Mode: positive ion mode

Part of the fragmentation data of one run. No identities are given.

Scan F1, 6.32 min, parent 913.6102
89.058/1%
133.086/1%
909.656/5%
910.656/2%
911.669/1%
913.610/100%

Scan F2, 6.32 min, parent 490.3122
85.100/6%
89.058/9%
124.080/3%
133.086/8%
144.073/3%
155.098/3%
166.094/3%
177.112/6%
188.104/4%
199.126/3%
221.142/6%
232.131/2%
265.169/3%
276.154/2%
395.221/6%
479.315/3%
487.305/19%
487.361/48%
487.809/12%
488.308/6%
488.361/23%
490.312/100%

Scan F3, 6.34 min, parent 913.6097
133.084/1%
249.041/1%
745.374/1%
892.642/1%
909.651/3%
910.665/2%
911.481/1%
911.540/1%
911.644/1%
913.610/100%

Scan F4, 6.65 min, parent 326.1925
85.099/26%
113.130/7%
147.039/9%
158.974/7%
160.047/7%
160.990/9%
179.002/14%
182.056/10%
203.000/8%
203.020/9%
204.001/8%
205.015/45%
231.031/8%
235.090/20%
236.091/7%
247.044/8%
249.042/24%
275.059/9%
292.067/9%
293.072/23%
310.310/7%
326.192/100%

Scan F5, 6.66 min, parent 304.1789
85.099/16%
99.116/8%
116.963/12%
132.956/6%
158.977/8%
160.988/12%
179.000/11%
191.057/6%
203.001/6%
205.017/42%
206.018/7%
213.074/12%
223.023/5%
231.029/6%
247.045/6%
248.034/9%
249.042/43%
250.046/16%
275.062/10%
293.068/38%
294.066/6%
304.181/100%

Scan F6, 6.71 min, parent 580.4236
114.054/3%
395.275/5%
395.772/4%
396.271/100%
396.773/49%
397.274/15%
397.774/4%
423.231/9%
577.416/5%

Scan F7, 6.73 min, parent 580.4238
114.053/3%
212.997/4%
255.232/5%
392.293/4%
395.277/10%
395.774/3%
396.271/100%
396.773/42%
397.275/19%
397.775/5%
423.233/8%
441.239/6%
576.420/4%
577.417/41%
578.417/8%

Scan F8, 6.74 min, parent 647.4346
184.072/1%
205.018/1%
217.203/1%
255.229/1%
257.230/1%
270.314/3%
340.225/1%
381.365/1%
385.212/1%
405.154/1%
417.274/1%
419.229/1%
431.250/1%
475.265/1%
476.270/1%
486.417/1%
607.350/3%
608.347/2%
609.355/1%
627.442/1%
645.423/3%
647.434/100%

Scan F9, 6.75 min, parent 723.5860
355.282/100%
356.286/24%
391.296/4%
721.506/16%

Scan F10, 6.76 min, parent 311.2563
115.045/4%
152.153/5%
157.097/4%
158.952/5%
176.070/4%
178.985/4%
184.175/5%
187.149/4%
196.086/6%
228.997/4%
232.077/6%
235.211/4%
251.090/5%
259.859/5%
291.175/5%
296.202/6%
296.330/6%
297.001/5%
297.708/8%
300.206/5%
309.328/75%
311.258/100%

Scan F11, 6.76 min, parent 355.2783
309.324/3%
353.352/80%
355.282/100%

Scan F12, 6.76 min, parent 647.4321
85.102/3%
111.041/3%
133.084/4%
148.041/3%
159.122/5%
184.074/3%
232.126/3%
233.054/4%
285.175/3%
361.203/3%
413.251/4%
419.230/5%
471.756/4%
475.274/3%
607.356/14%
608.340/7%
609.344/3%
644.427/3%
645.318/3%
645.400/8%
645.462/4%
647.427/100%

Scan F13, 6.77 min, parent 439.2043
89.059/11%
133.086/15%
151.094/5%
177.113/5%
239.149/26%
240.148/5%
279.076/5%
280.088/4%
309.131/5%
398.176/9%
399.182/4%
414.194/6%
416.188/100%
417.191/28%
421.354/29%
422.355/10%
434.203/6%

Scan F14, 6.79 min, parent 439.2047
85.100/5%
89.059/11%
133.083/15%
178.120/4%
183.210/5%
195.123/4%
199.086/7%
239.150/22%
240.151/4%
279.084/4%
307.113/3%
398.171/9%
414.193/7%
415.200/5%
416.188/100%
417.191/30%
418.196/5%
421.354/36%
422.359/13%
434.202/6%
435.203/3%
439.200/4%

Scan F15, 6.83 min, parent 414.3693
88.075/3%
95.084/4%
105.101/6%
113.069/7%
114.055/7%
131.081/48%
148.109/4%
282.281/4%
310.311/100%
311.312/30%
354.336/17%
355.346/4%
371.363/94%
372.367/22%
396.361/3%
397.341/22%
398.353/5%
414.371/86%

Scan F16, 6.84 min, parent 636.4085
89.060/7%
133.087/6%
166.091/4%
177.112/8%
184.075/21%
199.126/8%
221.139/4%
254.139/6%
257.093/4%
308.226/4%
323.300/4%
350.208/4%
450.262/4%
463.259/4%
596.882/4%
603.386/4%
625.917/6%
626.434/5%
633.446/91%
633.927/13%
634.451/44%
636.407/100%

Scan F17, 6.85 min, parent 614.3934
89.059/8%
133.085/5%
177.114/8%
232.125/2%
298.174/3%
330.244/3%
425.290/3%
485.265/3%
501.289/2%
503.275/3%
570.272/3%
570.308/3%
571.292/2%
588.255/3%
588.298/3%
603.893/4%
604.404/3%
611.379/7%
611.443/3%
611.912/12%
612.410/8%
614.393/100%

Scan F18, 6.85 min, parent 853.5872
126.057/1%
163.117/1%
213.118/1%
247.841/1%
355.288/1%
359.324/1%
365.210/1%
377.330/1%
383.222/1%
396.379/1%
454.307/1%
522.167/1%
607.213/1%
690.415/1%
813.544/1%
839.553/1%
849.628/3%
850.539/1%
850.631/2%
851.493/1%
851.564/1%
853.590/100%

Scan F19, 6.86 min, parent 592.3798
89.059/4%
123.120/1%
133.085/3%
177.113/3%
188.101/3%
193.117/1%
199.125/3%
221.128/2%
233.067/1%
243.148/1%
281.303/4%
282.300/2%
331.688/1%
426.820/2%
581.392/5%
581.887/6%
589.426/42%
589.877/6%
590.423/17%
590.500/2%
590.837/2%
592.381/100%

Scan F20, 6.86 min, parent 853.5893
143.080/1%
159.117/1%
184.073/2%
205.020/1%
351.216/1%
380.169/1%
395.367/4%
425.338/1%
519.328/1%
637.287/2%
729.406/1%
849.530/2%
849.582/1%
849.634/4%
849.839/2%
850.576/2%
850.655/2%
850.771/1%
851.533/1%
851.585/1%
851.676/2%
853.583/100%

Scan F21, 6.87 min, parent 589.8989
89.057/15%
117.093/13%
133.088/12%
144.077/11%
254.145/16%
282.278/18%
325.231/11%
333.193/21%
378.217/13%
413.310/12%
413.375/15%
429.364/13%
564.323/14%
581.385/23%
581.423/12%
581.885/26%
586.341/14%
586.842/16%
587.419/20%
587.828/11%
588.371/16%
589.893/100%

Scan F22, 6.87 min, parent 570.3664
83.084/1%
89.057/4%
90.062/1%
133.084/3%
166.091/1%
182.060/1%
188.105/1%
254.139/1%
276.156/1%
286.211/1%
308.224/2%
330.234/1%
385.209/1%
461.270/1%
553.443/1%
559.380/4%
559.876/4%
567.359/7%
567.891/6%
568.352/2%
568.391/4%
570.367/100%

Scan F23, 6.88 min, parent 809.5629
86.095/1%
99.116/1%
133.096/1%
141.090/1%
184.073/15%
257.252/1%
367.205/1%
369.169/1%
376.089/1%
395.367/2%
417.306/1%
569.138/1%
795.679/1%
805.521/1%
805.609/2%
806.432/1%
806.495/1%
806.549/1%
806.646/1%
807.532/1%
807.601/1%
809.562/100%

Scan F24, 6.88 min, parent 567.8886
85.098/22%
89.057/36%
127.148/14%
133.084/43%
144.084/15%
166.095/15%
177.111/31%
188.105/20%
210.117/13%
232.128/18%
281.156/11%
330.747/15%
375.268/11%
461.270/15%
537.361/16%
542.811/13%
553.418/15%
559.386/29%
559.876/34%
560.876/15%
565.369/35%
567.885/100%

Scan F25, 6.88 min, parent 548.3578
85.099/2%
89.059/5%
102.067/1%
133.085/5%
134.090/1%
177.112/4%
210.116/2%
221.135/2%
232.128/2%
243.150/1%
254.144/3%
393.345/1%
439.251/1%
537.362/6%
537.866/3%
538.366/2%
545.351/10%
545.401/18%
545.835/3%
545.877/4%
546.403/10%
548.353/100%

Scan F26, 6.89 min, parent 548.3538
89.059/6%
133.087/5%
134.090/1%
144.087/1%
155.097/1%
177.113/3%
188.105/1%
199.123/1%
210.117/1%
232.128/1%
308.225/1%
333.191/2%
439.256/1%
537.365/3%
537.863/4%
538.360/1%
545.399/20%
545.872/6%
546.374/9%
546.488/1%
546.840/1%
548.353/100%

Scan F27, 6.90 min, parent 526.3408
85.099/1%
89.058/4%
117.090/1%
133.085/6%
155.099/2%
166.091/3%
177.112/2%
188.104/3%
221.140/1%
232.131/1%
254.141/1%
333.189/1%
417.242/3%
515.350/4%
515.849/3%
516.356/1%
523.330/5%
523.842/4%
524.336/2%
524.369/1%
524.443/1%
526.341/100%

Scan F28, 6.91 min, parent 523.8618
85.100/47%
89.057/73%
133.087/99%
144.077/28%
166.090/57%
177.112/43%
188.104/19%
199.126/20%
210.117/50%
221.140/37%
232.131/25%
268.202/19%
276.159/26%
285.280/25%
333.188/25%
377.219/22%
417.242/67%
417.743/30%
418.249/22%
515.348/100%
515.850/52%
523.863/48%

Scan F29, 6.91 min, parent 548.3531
89.058/10%
133.084/4%
166.098/2%
177.111/5%
189.107/2%
254.142/3%
265.176/2%
276.161/3%
282.287/2%
308.222/4%
308.726/2%
319.179/2%
381.208/3%
439.260/3%
521.319/2%
537.368/4%
537.861/3%
545.401/52%
545.872/10%
546.401/26%
546.496/2%
548.353/100%

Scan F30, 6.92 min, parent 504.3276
89.058/5%
133.086/5%
155.099/3%
166.091/2%
177.113/3%
188.104/3%
199.124/2%
210.117/3%
232.128/2%
276.152/2%
308.226/1%
329.306/2%
395.228/3%
395.729/1%
493.337/2%
493.836/2%
501.326/9%
501.377/7%
501.822/5%
502.351/5%
502.373/5%
504.327/100%
